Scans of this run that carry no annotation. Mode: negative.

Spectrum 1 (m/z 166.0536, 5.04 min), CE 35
<4% | 68.9946	80.9640
15-50% | 79.9562
>50% | 166.0536

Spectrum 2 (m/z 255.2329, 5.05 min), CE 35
<4% | 69.9317	91.0795	109.1020	162.0883	163.2119	241.8587
>50% | 255.2330

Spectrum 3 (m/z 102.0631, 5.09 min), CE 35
<4% | 53.0214	73.0283
4-15% | 57.0333
>50% | 60.9919	102.0630

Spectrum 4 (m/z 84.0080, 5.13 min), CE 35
>50% | 51.7795	66.0261	70.5686	76.4205	81.8830

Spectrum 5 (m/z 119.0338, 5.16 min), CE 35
4-15% | 65.0707
>50% | 59.0126	119.0342

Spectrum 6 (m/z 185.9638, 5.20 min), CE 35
15-50% | 55.0561	61.9953	91.0788	114.9572	115.9609	134.9122
>50% | 60.9920

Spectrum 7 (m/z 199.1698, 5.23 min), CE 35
<4% | 51.9114
4-15% | 111.0808	146.9867
15-50% | 58.9927	68.9946
>50% | 128.9960	199.1699

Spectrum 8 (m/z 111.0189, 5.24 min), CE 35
<4% | 67.5760	67.6583	91.0754	93.0337
>50% | 111.0190

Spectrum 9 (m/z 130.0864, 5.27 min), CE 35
<4% | 60.0381	63.0934	85.0643	112.0396	121.8458
4-15% | 87.0439
>50% | 130.0863

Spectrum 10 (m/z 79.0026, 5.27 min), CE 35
<4% | 51.9055	52.8352	58.9926	65.8355
>50% | 60.9920

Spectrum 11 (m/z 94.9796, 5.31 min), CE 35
15-50% | 94.9795
>50% | 76.9689

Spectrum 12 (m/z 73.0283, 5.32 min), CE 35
<4% | 50.6265
>50% | 73.0284

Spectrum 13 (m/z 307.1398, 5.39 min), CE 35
15-50% | 132.9360	255.9004
>50% | 87.0081	91.0768	143.0706	183.1026	271.1198	289.1298

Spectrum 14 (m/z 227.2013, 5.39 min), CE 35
<4% | 68.9948
4-15% | 59.0127
>50% | 227.2015

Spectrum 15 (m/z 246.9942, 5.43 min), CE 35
>50% | 60.9920

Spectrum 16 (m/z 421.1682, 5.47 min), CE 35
<4% | 50.9197
4-15% | 64.9127	91.0801	99.0006	165.0910
>50% | 166.0537

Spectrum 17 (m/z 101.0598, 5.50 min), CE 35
<4% | 56.9947	60.9919
>50% | 101.0598

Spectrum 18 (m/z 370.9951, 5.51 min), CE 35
<4% | 91.0751	91.0801
4-15% | 166.0539
>50% | 60.9919

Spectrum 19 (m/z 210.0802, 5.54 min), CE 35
4-15% | 79.9563
>50% | 166.0536

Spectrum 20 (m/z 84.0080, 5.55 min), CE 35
>50% | 58.5550	59.1270	59.2598	63.2959	80.5870

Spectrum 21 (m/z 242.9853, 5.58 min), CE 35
<4% | 50.9226	82.1136	91.0790	97.0648	201.1602
>50% | 59.0127

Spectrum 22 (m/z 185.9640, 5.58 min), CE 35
15-50% | 52.9216	69.9026	91.0766	125.0963
>50% | 60.9919

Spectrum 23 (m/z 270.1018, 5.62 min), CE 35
<4% | 91.0783	196.0641
4-15% | 59.0127
>50% | 166.0537

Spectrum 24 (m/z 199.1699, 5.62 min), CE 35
<4% | 78.9529
4-15% | 58.9926	68.9945	111.0799	146.9871	155.1069
15-50% | 128.9960
>50% | 199.1699

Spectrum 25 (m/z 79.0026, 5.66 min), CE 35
<4% | 50.9005
>50% | 60.9920

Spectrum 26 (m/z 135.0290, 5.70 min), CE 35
4-15% | 72.9919	89.0232
15-50% | 135.0289
>50% | 75.0076	109.9410

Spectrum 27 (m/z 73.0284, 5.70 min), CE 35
<4% | 50.6995	51.4683	61.9336
>50% | 73.0283

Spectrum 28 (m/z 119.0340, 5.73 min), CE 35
<4% | 50.4527	52.0514	58.4139
>50% | 59.0127

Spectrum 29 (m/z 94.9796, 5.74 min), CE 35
15-50% | 94.9796
>50% | 76.9689

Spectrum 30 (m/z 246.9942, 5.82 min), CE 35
>50% | 60.9920

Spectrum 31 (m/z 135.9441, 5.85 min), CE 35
4-15% | 80.9641	93.0338
>50% | 109.9410	135.9441

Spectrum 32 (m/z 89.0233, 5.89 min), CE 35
<4% | 59.0125	69.8883	71.1055	87.0077
>50% | 89.0233

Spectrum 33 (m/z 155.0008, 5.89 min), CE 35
<4% | 111.0447
4-15% | 111.0189
>50% | 59.0127

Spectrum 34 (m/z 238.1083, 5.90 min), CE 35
>50% | 91.0764	94.0650	194.1185	238.1085

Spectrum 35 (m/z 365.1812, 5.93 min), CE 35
15-50% | 76.9916	119.9501	145.1845	251.0298
>50% | 87.0077	91.0775	143.0705	329.1594

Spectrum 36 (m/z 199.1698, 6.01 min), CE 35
<4% | 57.0331	76.9814	81.9380	91.0768	137.0963	193.0619
4-15% | 146.9870	155.0700	155.1071
15-50% | 58.9928	68.9946
>50% | 128.9960	199.1698

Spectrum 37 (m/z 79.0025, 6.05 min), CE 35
<4% | 58.9926
>50% | 60.9919

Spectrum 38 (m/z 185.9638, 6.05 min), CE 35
15-50% | 66.9890	72.8860	76.9365	162.8273
>50% | 60.9918	61.9953	115.9606

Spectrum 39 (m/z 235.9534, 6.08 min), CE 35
<4% | 52.7460	59.9793	75.1795	79.4754	135.0805	153.4824
>50% | 61.9872

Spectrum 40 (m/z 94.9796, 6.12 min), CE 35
15-50% | 94.9796
>50% | 76.9689

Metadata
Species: Mus musculus
MS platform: Thermo Q Exactive Orbitrap
Sample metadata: treatment: IL-2 and IL-15 stimulation; material: primary NK cells from spleen
Dataset: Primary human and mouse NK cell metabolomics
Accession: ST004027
